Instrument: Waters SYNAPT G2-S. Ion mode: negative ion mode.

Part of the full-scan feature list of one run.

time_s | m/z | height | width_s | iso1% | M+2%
13 | 116.928 | 2.7e2 | 10 | - | -
28 | 112.985 | 3.2e2 | 8 | - | -
32 | 194.905 | 4.8e2 | 5 | - | -
32 | 150.915 | 3.2e2 | 5 | - | -
32 | 320.888 | 2.7e2 | 6 | - | -
42 | 101.940 | 2.8e2 | 29 | - | -
48 | 207.932 | 2.4e2 | 7 | - | -
54 | 235.928 | 2.5e2 | 8 | - | -
68 | 235.926 | 4.1e2 | 13 | - | -
84 | 151.923 | 2.7e2 | 21 | - | -
85 | 194.905 | 2.8e2 | 27 | - | -
85 | 235.929 | 2.5e2 | 11 | - | -
90 | 212.983 | 2.4e2 | 9 | - | -
97 | 162.893 | 2.7e2 | 7 | - | -
102 | 195.913 | 3.6e2 | 18 | - | -
110 | 112.985 | 2.6e2 | 9 | - | -
146 | 235.926 | 3.3e2 | 49 | - | -
151 | 146.961 | 6.1e2 | 53 | - | -
158 | 204.982 | 2.6e2 | 5 | - | -
168 | 189.039 | 4.4e2 | 29 | - | -
169 | 218.997 | 2.6e2 | 18 | - | -
169 | 103.015 | 2.4e2 | 37 | - | -
170 | 209.029 | 3.6e2 | 9 | - | -
172 | 186.113 | 1.6e3 | 4 | - | -
178 | 173.082 | 1.3e3 | 5 | - | -
178 | 195.064 | 6.5e2 | 7 | - | -
178 | 116.928 | 3.0e2 | 10 | - | -
181 | 112.985 | 3.7e2 | 4 | - | -
181 | 411.980 | 2.6e2 | 5 | - | -
185 | 438.865 | 3.9e3 | 8 | 86 | -
185 | 434.735 | 2.4e3 | 6 | - | -
185 | 434.758 | 1.8e3 | 5 | - | -
185 | 434.945 | 1.7e3 | 6 | 34 | -
185 | 435.310 | 8.7e2 | 12 | - | -
185 | 436.497 | 8.0e2 | 12 | - | -
185 | 434.657 | 7.3e2 | 6 | - | -
186 | 438.756 | 3.2e3 | 8 | 93 | -
186 | 438.060 | 2.7e3 | 8 | - | -
186 | 438.813 | 2.7e3 | 8 | - | -
186 | 434.988 | 2.4e3 | 7 | - | -
186 | 438.709 | 2.2e3 | 8 | 63 | -
186 | 439.079 | 2.2e3 | 6 | 63 | -
186 | 439.181 | 2.2e3 | 7 | 36 | -
186 | 438.941 | 2.1e3 | 10 | 80 | -
186 | 434.930 | 1.9e3 | 6 | - | -
186 | 435.025 | 1.9e3 | 6 | - | -
186 | 437.937 | 1.9e3 | 8 | 71 | -
186 | 437.722 | 1.8e3 | 9 | 72 | -
186 | 438.771 | 1.8e3 | 7 | - | -
186 | 437.705 | 1.5e3 | 11 | - | -
186 | 438.477 | 1.5e3 | 8 | - | -
186 | 690.371 | 1.4e3 | 7 | - | -
186 | 909.185 | 1.4e3 | 7 | 89 | -
186 | 439.342 | 1.4e3 | 7 | - | -
186 | 690.443 | 1.4e3 | 6 | - | -
186 | 689.945 | 1.3e3 | 7 | 115 | -
186 | 437.342 | 1.3e3 | 6 | - | -
186 | 438.434 | 1.3e3 | 8 | - | -
186 | 909.309 | 1.1e3 | 6 | - | -
186 | 909.338 | 1.1e3 | 5 | 91 | -
186 | 690.133 | 1.1e3 | 8 | - | -
186 | 690.398 | 1.1e3 | 6 | - | -
186 | 908.742 | 1.1e3 | 8 | - | -
186 | 909.117 | 1.1e3 | 6 | - | -
186 | 689.972 | 1.1e3 | 10 | 116 | -
186 | 439.327 | 1.1e3 | 10 | - | -
186 | 437.237 | 1.0e3 | 6 | - | -
186 | 438.347 | 1.0e3 | 9 | - | -
186 | 688.847 | 1.0e3 | 9 | - | -
186 | 908.557 | 9.0e2 | 8 | 148 | -
186 | 439.998 | 8.9e2 | 8 | - | -
186 | 442.143 | 7.0e2 | 9 | - | -
186 | 908.586 | 6.4e2 | 5 | - | -
186 | 435.323 | 6.1e2 | 8 | - | -
187 | 437.960 | 3.0e3 | 7 | 53 | -
187 | 438.854 | 3.0e3 | 6 | - | -
187 | 439.244 | 2.8e3 | 7 | - | -
187 | 438.980 | 2.7e3 | 5 | 53 | -
187 | 438.961 | 2.7e3 | 7 | 62 | -
187 | 437.796 | 2.6e3 | 8 | 74 | -
187 | 439.000 | 2.6e3 | 10 | 87 | -
187 | 438.930 | 2.4e3 | 5 | 40 | -
187 | 437.886 | 2.3e3 | 9 | 58 | -
187 | 437.985 | 2.2e3 | 7 | - | -
187 | 439.037 | 2.2e3 | 8 | 42 | -
187 | 690.236 | 2.1e3 | 6 | - | -
187 | 439.061 | 1.9e3 | 8 | - | -
187 | 438.032 | 1.9e3 | 8 | 63 | -
187 | 437.839 | 1.9e3 | 8 | - | -
187 | 438.801 | 1.9e3 | 7 | - | -
187 | 437.895 | 1.9e3 | 6 | 56 | -
187 | 437.756 | 1.8e3 | 7 | 125 | -
187 | 437.781 | 1.7e3 | 8 | 109 | -
187 | 439.379 | 1.7e3 | 7 | - | -
187 | 437.812 | 1.7e3 | 6 | 97 | -
187 | 439.548 | 1.6e3 | 6 | - | -
187 | 690.010 | 1.5e3 | 6 | 75 | -
187 | 909.588 | 1.4e3 | 9 | 60 | -
187 | 438.693 | 1.4e3 | 10 | - | -
187 | 437.738 | 1.4e3 | 6 | - | -
187 | 690.420 | 1.3e3 | 7 | - | -
187 | 437.558 | 1.2e3 | 6 | - | -
187 | 909.284 | 1.2e3 | 6 | 102 | -
187 | 908.989 | 1.2e3 | 6 | 59 | -
187 | 437.670 | 1.2e3 | 9 | - | -
187 | 690.477 | 1.2e3 | 9 | - | -
187 | 440.450 | 1.2e3 | 8 | 66 | -
187 | 438.581 | 1.2e3 | 9 | - | -
187 | 908.904 | 1.2e3 | 6 | - | -
187 | 688.788 | 1.2e3 | 7 | - | -
187 | 909.632 | 1.1e3 | 7 | - | -
187 | 909.016 | 1.1e3 | 8 | 112 | -
187 | 440.421 | 1.1e3 | 13 | - | -
187 | 437.583 | 1.0e3 | 6 | - | -
187 | 688.990 | 1.0e3 | 8 | - | -
187 | 441.001 | 1.0e3 | 9 | - | -
187 | 440.816 | 1.0e3 | 9 | - | -
187 | 440.162 | 9.9e2 | 6 | - | -
187 | 441.773 | 9.2e2 | 8 | - | -
187 | 437.769 | 9.1e2 | 8 | - | -
187 | 909.229 | 9.0e2 | 5 | 99 | -
187 | 909.711 | 8.9e2 | 7 | - | -
187 | 439.574 | 8.9e2 | 9 | - | -
187 | 688.871 | 8.4e2 | 6 | - | -
187 | 688.807 | 7.9e2 | 7 | 146 | -
187 | 689.882 | 7.8e2 | 5 | 157 | -
187 | 440.967 | 7.5e2 | 6 | - | -
187 | 440.268 | 7.2e2 | 11 | - | -
187 | 440.229 | 7.0e2 | 6 | - | -
187 | 911.173 | 7.0e2 | 9 | - | -
187 | 441.454 | 6.4e2 | 5 | - | -
187 | 441.286 | 6.4e2 | 8 | - | -
189 | 437.857 | 4.0e3 | 6 | - | -
189 | 438.101 | 3.3e3 | 7 | - | -
189 | 439.163 | 3.0e3 | 6 | 47 | -
189 | 438.044 | 2.5e3 | 6 | - | -
189 | 437.909 | 2.2e3 | 9 | 55 | -
189 | 437.833 | 2.1e3 | 8 | 90 | -
189 | 438.071 | 1.8e3 | 7 | 65 | -
189 | 439.308 | 1.8e3 | 9 | 51 | -
189 | 434.862 | 1.8e3 | 5 | - | -
189 | 438.185 | 1.7e3 | 9 | - | -
189 | 439.255 | 1.7e3 | 8 | - | -
189 | 437.805 | 1.4e3 | 8 | 74 | -
189 | 438.080 | 1.4e3 | 10 | 88 | -
189 | 440.589 | 1.2e3 | 11 | - | -
189 | 909.752 | 1.2e3 | 7 | - | -
189 | 438.571 | 1.2e3 | 5 | - | -
189 | 689.817 | 1.2e3 | 7 | 108 | -
189 | 439.626 | 1.2e3 | 7 | 77 | -
189 | 440.475 | 1.2e3 | 7 | - | -
189 | 689.057 | 1.2e3 | 8 | - | -
189 | 909.381 | 1.1e3 | 7 | 105 | -
189 | 440.346 | 1.1e3 | 11 | 130 | -
189 | 690.190 | 1.1e3 | 9 | 148 | -
189 | 908.765 | 1.0e3 | 8 | 152 | -
189 | 690.967 | 9.5e2 | 6 | - | -
189 | 435.220 | 9.1e2 | 8 | - | -
189 | 440.708 | 8.4e2 | 7 | - | -
189 | 441.518 | 8.4e2 | 8 | - | -
189 | 440.719 | 8.2e2 | 6 | 82 | -
189 | 438.664 | 7.9e2 | 10 | - | -
189 | 689.765 | 6.8e2 | 7 | 75 | -
189 | 439.767 | 5.7e2 | 9 | - | -
190 | 439.227 | 2.5e3 | 9 | 42 | -
190 | 439.285 | 1.7e3 | 9 | - | -
190 | 439.516 | 1.2e3 | 7 | - | -
190 | 438.503 | 1.1e3 | 7 | - | -
190 | 438.625 | 1.0e3 | 8 | - | -
190 | 909.730 | 9.9e2 | 8 | 121 | -
190 | 909.954 | 9.8e2 | 9 | - | -
190 | 441.632 | 9.6e2 | 12 | - | -
190 | 440.395 | 9.5e2 | 7 | - | -
190 | 690.588 | 8.5e2 | 7 | - | -
190 | 688.643 | 8.4e2 | 8 | 92 | -
190 | 440.079 | 8.4e2 | 7 | - | -
190 | 438.322 | 8.1e2 | 6 | - | -
190 | 442.598 | 5.4e2 | 14 | - | -
191 | 439.220 | 1.9e3 | 10 | - | -
191 | 439.194 | 1.5e3 | 8 | 63 | -
191 | 450.302 | 1.1e3 | 4 | 124 | -
191 | 440.568 | 1.0e3 | 10 | - | -
191 | 440.309 | 1.0e3 | 6 | - | -
191 | 909.329 | 8.8e2 | 5 | - | -
191 | 440.113 | 7.4e2 | 6 | - | -
191 | 450.652 | 7.3e2 | 11 | - | -
191 | 441.332 | 5.8e2 | 7 | - | -
191 | 437.483 | 5.2e2 | 7 | - | -
192 | 450.557 | 1.3e3 | 5 | - | -
192 | 450.387 | 1.2e3 | 6 | - | -
192 | 450.903 | 1.0e3 | 6 | - | -
192 | 450.761 | 9.8e2 | 5 | - | -
192 | 450.526 | 8.1e2 | 5 | - | -
192 | 450.840 | 7.7e2 | 6 | - | -
192 | 450.694 | 7.7e2 | 7 | - | -
192 | 450.489 | 6.9e2 | 11 | - | -
192 | 450.140 | 4.9e2 | 6 | - | -
192 | 450.964 | 3.7e2 | 5 | - | -
193 | 452.011 | 6.4e2 | 5 | - | -
193 | 450.734 | 5.7e2 | 10 | - | -
193 | 451.592 | 5.2e2 | 6 | - | -
193 | 441.788 | 4.4e2 | 9 | - | -
193 | 440.834 | 4.3e2 | 4 | - | -
194 | 450.254 | 7.7e2 | 6 | 94 | -
196 | 438.823 | 7.0e2 | 4 | - | -
196 | 443.022 | 4.6e2 | 7 | - | -
196 | 453.242 | 3.5e2 | 8 | - | -
197 | 450.394 | 4.6e2 | 10 | - | -
197 | 441.671 | 3.2e2 | 5 | - | -
202 | 273.062 | 3.7e2 | 8 | - | -
202 | 440.364 | 3.0e2 | 9 | - | -
202 | 438.610 | 2.6e2 | 12 | - | -
204 | 440.486 | 2.8e2 | 13 | - | -
205 | 130.966 | 9.7e2 | 47 | - | -
205 | 437.934 | 3.6e2 | 3 | - | -
206 | 171.102 | 7.4e2 | 6 | - | -
206 | 296.618 | 3.8e2 | 22 | - | -
206 | 437.752 | 3.1e2 | 8 | - | -
206 | 439.123 | 2.9e2 | 6 | - | -
208 | 439.235 | 2.5e2 | 11 | - | -
209 | 439.172 | 2.7e2 | 16 | - | -
211 | 146.961 | 4.3e2 | 24 | - | -
211 | 439.349 | 3.3e2 | 6 | - | -
213 | 450.658 | 3.8e2 | 11 | - | -
216 | 450.397 | 2.6e2 | 7 | - | -
217 | 417.211 | 3.1e2 | 4 | - | -
218 | 439.025 | 2.7e2 | 10 | - | -
219 | 304.914 | 2.7e2 | 38 | - | -
227 | 187.096 | 2.9e2 | 38 | - | -
233 | 411.978 | 4.9e2 | 43 | - | -
234 | 179.071 | 5.6e2 | 4 | - | -
236 | 953.441 | 3.3e2 | 40 | - | -
238 | 315.181 | 1.2e3 | 4 | - | -
238 | 321.043 | 3.6e2 | 15 | - | -
239 | 266.152 | 2.7e2 | 19 | - | -
241 | 411.980 | 4.2e2 | 19 | - | -
247 | 199.997 | 7.0e2 | 28 | - | -
250 | 344.153 | 2.9e2 | 15 | - | -
251 | 193.087 | 1.2e3 | 4 | - | -
251 | 353.200 | 4.4e2 | 10 | - | -
252 | 499.171 | 3.0e2 | 15 | - | -
252 | 326.188 | 3.0e2 | 11 | - | -
253 | 299.187 | 2.6e2 | 7 | - | -
255 | 954.435 | 2.4e2 | 11 | - | -
256 | 209.029 | 2.9e2 | 16 | - | -
258 | 315.254 | 5.9e2 | 6 | - | -
259 | 343.213 | 8.1e2 | 6 | - | -
259 | 411.977 | 3.5e2 | 12 | - | -
260 | 499.219 | 4.0e2 | 6 | - | -
261 | 193.085 | 2.5e2 | 10 | - | -
262 | 325.184 | 1.0e3 | 43 | 18 | -
263 | 499.176 | 3.2e2 | 43 | - | -
268 | 293.179 | 2.3e3 | 30 | 19 | -
268 | 499.220 | 3.2e2 | 7 | - | -
271 | 373.163 | 5.1e2 | 11 | - | -
271 | 793.399 | 3.2e2 | 16 | - | -
275 | 599.322 | 2.6e2 | 21 | - | -
277 | 279.162 | 3.4e2 | 7 | - | -
280 | 343.249 | 5.7e2 | 5 | - | -
281 | 371.244 | 7.3e2 | 8 | - | -
281 | 315.252 | 5.5e2 | 11 | 33 | -
284 | 297.152 | 4.0e2 | 5 | - | -
284 | 381.232 | 3.1e2 | 32 | - | -
285 | 271.227 | 4.6e2 | 6 | - | -
288 | 422.327 | 1.1e3 | 6 | - | -
289 | 355.158 | 9.2e2 | 7 | - | -
289 | 255.232 | 8.2e2 | 6 | - | -
289 | 791.385 | 7.4e2 | 36 | 42 | -
289 | 356.159 | 3.7e2 | 6 | - | -
291 | 323.220 | 3.6e2 | 5 | - | -
292 | 266.151 | 4.7e2 | 14 | - | -
297 | 265.148 | 2.4e3 | 74 | - | -
299 | 313.238 | 1.3e3 | 4 | - | -
299 | 283.261 | 2.9e2 | 11 | - | -
300 | 373.165 | 8.8e2 | 25 | 41 | -
300 | 371.243 | 6.0e2 | 5 | - | -
300 | 419.171 | 3.9e2 | 24 | - | -
300 | 279.232 | 3.5e2 | 7 | - | -
300 | 269.211 | 3.3e2 | 15 | - | -
300 | 377.272 | 3.2e2 | 18 | - | -
301 | 283.265 | 6.4e2 | 7 | 28 | -
301 | 297.245 | 4.7e2 | 7 | - | -
301 | 193.085 | 2.7e2 | 18 | - | -
302 | 450.358 | 8.5e2 | 8 | - | -
302 | 383.188 | 6.1e2 | 9 | - | -
302 | 457.317 | 3.2e2 | 4 | - | -
302 | 355.159 | 2.9e2 | 12 | - | -
303 | 271.229 | 4.0e2 | 7 | - | -
304 | 327.126 | 6.0e2 | 3 | - | -
304 | 205.013 | 2.9e2 | 15 | - | -
310 | 151.012 | 4.2e2 | 15 | - | -
310 | 381.175 | 2.6e2 | 9 | - | -
311 | 327.253 | 4.5e2 | 7 | - | -
311 | 337.204 | 3.1e2 | 31 | - | -
312 | 189.039 | 7.1e2 | 55 | - | -
312 | 112.985 | 4.5e2 | 12 | - | -
312 | 209.029 | 3.4e2 | 15 | - | -
312 | 106.040 | 2.7e2 | 20 | - | -
313 | 248.960 | 2.9e2 | 7 | - | -
314 | 299.258 | 1.1e3 | 8 | 17 | -
314 | 130.041 | 3.5e2 | 11 | - | -
314 | 836.581 | 3.4e2 | 11 | - | -
314 | 409.310 | 3.3e2 | 7 | - | -
314 | 264.159 | 2.4e2 | 5 | - | -
316 | 309.173 | 1.5e3 | 19 | 23 | 64
318 | 174.956 | 1.8e4 | 5 | - | -
318 | 304.913 | 9.7e3 | 5 | 8 | -
318 | 130.966 | 6.0e3 | 6 | - | -
318 | 146.961 | 2.4e3 | 6 | - | -
318 | 322.887 | 1.2e3 | 3 | - | -
318 | 102.971 | 4.1e2 | 6 | - | -
319 | 330.838 | 6.5e2 | 8 | - | -
322 | 200.880 | 1.6e3 | 9 | - | -
322 | 268.868 | 8.3e2 | 8 | - | -
322 | 300.805 | 5.9e2 | 5 | - | -
322 | 100.933 | 2.6e2 | 15 | - | -
322 | 172.885 | 2.5e2 | 6 | - | -
323 | 116.928 | 5.4e3 | 8 | - | -
323 | 216.853 | 2.8e3 | 5 | 26 | -
323 | 117.928 | 6.7e2 | 8 | - | -
323 | 246.886 | 6.0e2 | 9 | - | -
324 | 199.851 | 7.3e2 | 5 | - | -
324 | 182.949 | 4.5e2 | 5 | - | -
324 | 214.859 | 3.5e2 | 5 | - | -
324 | 256.846 | 3.5e2 | 6 | - | -
324 | 118.926 | 3.4e2 | 8 | - | -
325 | 140.939 | 3.8e2 | 4 | - | -
325 | 218.996 | 2.8e2 | 10 | - | -
327 | 296.616 | 8.0e2 | 13 | 40 | -
327 | 200.497 | 5.0e2 | 11 | - | -
329 | 320.886 | 1.3e3 | 12 | - | -
329 | 240.910 | 4.4e2 | 14 | - | -
329 | 207.993 | 2.7e2 | 8 | - | -
329 | 200.994 | 2.5e2 | 14 | - | -
329 | 148.899 | 2.5e2 | 17 | - | -
330 | 199.996 | 1.8e3 | 11 | - | -
330 | 321.043 | 6.9e2 | 13 | - | -
330 | 276.896 | 4.6e2 | 12 | - | -
330 | 594.239 | 2.6e2 | 11 | - | -
330 | 228.953 | 2.6e2 | 18 | - | -
332 | 150.915 | 7.8e2 | 17 | - | -
332 | 102.948 | 6.7e2 | 17 | - | -
332 | 422.982 | 5.4e2 | 11 | - | -
332 | 336.858 | 4.4e2 | 11 | - | -
332 | 401.001 | 2.7e2 | 15 | - | -
333 | 190.928 | 9.9e2 | 15 | - | -
333 | 146.938 | 9.5e2 | 16 | - | -
333 | 310.857 | 3.9e2 | 6 | - | -
333 | 164.926 | 3.8e2 | 7 | - | -
333 | 408.822 | 3.1e2 | 10 | - | -
333 | 228.956 | 2.9e2 | 12 | - | -
333 | 294.830 | 2.6e2 | 14 | - | -
334 | 180.924 | 4.6e2 | 11 | - | -
334 | 184.964 | 3.0e2 | 5 | - | -
334 | 182.921 | 2.8e2 | 11 | - | -
335 | 194.905 | 9.7e2 | 15 | 11 | -
336 | 411.978 | 9.7e2 | 22 | 28 | -
336 | 340.834 | 4.4e2 | 11 | - | -
336 | 324.863 | 3.0e2 | 15 | - | -
337 | 307.854 | 3.2e2 | 19 | - | -
338 | 263.865 | 2.4e2 | 16 | - | -
339 | 228.979 | 7.9e2 | 19 | - | -
340 | 166.910 | 3.8e2 | 12 | - | -
341 | 230.977 | 2.7e2 | 18 | - | -
346 | 631.185 | 3.3e2 | 13 | - | -
347 | 130.040 | 2.7e2 | 6 | - | -
351 | 145.930 | 1.2e3 | 42 | - | -
353 | 101.941 | 3.3e2 | 39 | - | -
354 | 289.886 | 2.7e2 | 11 | - | -
356 | 242.943 | 3.4e2 | 22 | - | -
360 | 112.986 | 2.5e2 | 4 | - | -
361 | 239.903 | 6.4e2 | 49 | - | -
362 | 235.926 | 6.0e2 | 44 | - | -
365 | 195.912 | 3.3e2 | 34 | - | -
371 | 151.923 | 2.9e2 | 22 | - | -
387 | 101.941 | 3.0e2 | 17 | - | -
397 | 116.928 | 3.3e2 | 12 | - | -
408 | 435.140 | 1.1e3 | 7 | - | -
408 | 435.242 | 8.9e2 | 8 | - | -
408 | 906.566 | 6.7e2 | 8 | - | -
408 | 435.095 | 5.9e2 | 9 | - | -
408 | 441.451 | 3.8e2 | 10 | - | -
409 | 439.122 | 1.4e3 | 6 | - | -
409 | 438.646 | 1.2e3 | 4 | - | -
409 | 438.829 | 1.2e3 | 5 | 52 | -
409 | 437.902 | 1.2e3 | 5 | - | -
409 | 438.799 | 1.1e3 | 7 | - | -
409 | 439.018 | 1.0e3 | 6 | 72 | -
409 | 438.749 | 1.0e3 | 7 | - | -
409 | 434.864 | 9.9e2 | 9 | 47 | -
409 | 435.033 | 9.6e2 | 8 | - | -
409 | 434.838 | 8.7e2 | 5 | - | -
409 | 439.196 | 8.5e2 | 6 | - | -
409 | 440.233 | 8.0e2 | 8 | 74 | -
409 | 690.163 | 7.7e2 | 6 | - | -
409 | 438.541 | 7.4e2 | 4 | - | -
409 | 440.173 | 7.2e2 | 9 | - | -
409 | 690.181 | 7.0e2 | 8 | 127 | -
409 | 909.655 | 6.8e2 | 8 | - | -
409 | 440.682 | 6.7e2 | 5 | - | -
